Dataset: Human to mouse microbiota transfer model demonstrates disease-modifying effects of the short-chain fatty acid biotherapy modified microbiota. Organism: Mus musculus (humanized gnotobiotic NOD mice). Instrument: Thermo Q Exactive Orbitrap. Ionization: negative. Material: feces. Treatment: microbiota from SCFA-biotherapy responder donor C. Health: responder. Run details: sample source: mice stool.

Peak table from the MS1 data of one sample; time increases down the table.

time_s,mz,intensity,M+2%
489,353.135,3.6e5,-
489,240.050,2.8e5,-
489,242.221,2.7e5,-
489,225.113,2.2e5,-
490,175.025,1.5e6,-
490,614.391,1.4e6,-
490,229.144,1.3e6,-
490,251.023,6.3e5,-
490,154.981,3.7e5,-
490,108.045,3.5e5,-
490,476.224,3.3e5,-
490,262.130,3.1e5,-
490,252.099,2.7e5,-
491,255.088,1.8e6,-
491,237.099,1.1e6,-
491,439.171,7.4e5,-
491,114.068,6.6e5,-
491,311.104,6.3e5,-
491,676.391,5.0e5,-
491,174.049,3.7e5,-
491,380.135,3.3e5,-
491,250.083,3.2e5,-
491,118.981,3.1e5,-
491,303.088,3.0e5,-
491,243.070,2.8e5,-
491,246.044,2.7e5,-
491,218.013,2.6e5,-
491,371.097,2.5e5,-
491,487.236,2.5e5,-
491,303.109,2.3e5,-
491,362.208,2.3e5,-
492,115.040,1.2e6,-
492,258.062,8.9e5,-
492,168.030,4.9e5,-
492,278.115,3.6e5,-
492,219.051,2.7e5,-
492,343.082,2.7e5,-
492,209.082,2.5e5,-
493,162.056,9.5e5,-
493,205.017,3.3e5,-
